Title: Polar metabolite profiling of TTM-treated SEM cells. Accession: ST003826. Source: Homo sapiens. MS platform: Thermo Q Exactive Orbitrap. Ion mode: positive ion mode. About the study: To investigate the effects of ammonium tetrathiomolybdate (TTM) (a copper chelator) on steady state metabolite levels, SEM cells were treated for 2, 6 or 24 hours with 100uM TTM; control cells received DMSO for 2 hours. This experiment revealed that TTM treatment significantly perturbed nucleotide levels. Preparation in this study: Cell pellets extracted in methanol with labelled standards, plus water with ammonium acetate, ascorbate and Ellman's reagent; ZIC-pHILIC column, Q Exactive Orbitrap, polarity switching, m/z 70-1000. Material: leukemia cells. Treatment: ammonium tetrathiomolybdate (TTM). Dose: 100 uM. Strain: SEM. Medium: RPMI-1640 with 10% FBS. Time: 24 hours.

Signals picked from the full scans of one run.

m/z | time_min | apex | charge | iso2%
223.108 | 3.08 | 1.5e5 | - | -
216.087 | 3.08 | 1.5e5 | - | -
505.983 | 3.09 | 3.6e5 | - | -
170.045 | 3.11 | 7.2e5 | - | -
166.098 | 3.11 | 2.8e5 | - | -
90.092 | 3.11 | 1.8e5 | - | -
248.114 | 3.11 | 1.5e5 | - | -
472.917 | 3.11 | 1.5e5 | - | -
271.129 | 3.11 | 1.1e5 | - | -
326.255 | 3.11 | 1.1e5 | - | -
267.098 | 3.13 | 3.3e5 | - | -
140.090 | 3.13 | 2.4e5 | - | -
156.150 | 3.13 | 2.1e5 | - | -
204.124 | 3.13 | 1.5e5 | - | -
249.088 | 3.13 | 1.5e5 | - | -
112.095 | 3.13 | 1.4e5 | - | -
910.852 | 3.15 | 2.0e5 | - | -
219.077 | 3.15 | 1.8e5 | - | -
184.109 | 3.15 | 1.8e5 | - | -
101.060 | 3.15 | 1.4e5 | - | -
85.076 | 3.17 | 6.3e5 | - | -
158.082 | 3.17 | 2.7e5 | - | -
140.127 | 3.17 | 2.0e5 | - | -
126.067 | 3.17 | 1.7e5 | - | -
138.079 | 3.17 | 1.4e5 | - | -
127.039 | 3.19 | 7.8e5 | - | -
482.907 | 3.19 | 5.3e5 | - | -
208.109 | 3.19 | 4.2e5 | - | -
538.521 | 3.19 | 4.1e5 | - | -
119.061 | 3.19 | 3.6e5 | - | -
776.560 | 3.19 | 2.9e5 | - | -
154.045 | 3.19 | 2.3e5 | - | -
311.075 | 3.19 | 2.3e5 | - | -
194.082 | 3.19 | 2.3e5 | - | -
313.177 | 3.19 | 1.9e5 | - | -
116.107 | 3.19 | 1.5e5 | - | -
132.102 | 3.19 | 1.4e5 | - | -
344.135 | 3.19 | 1.3e5 | - | -
218.066 | 3.19 | 1.2e5 | - | -
198.088 | 3.21 | 2.5e5 | - | -
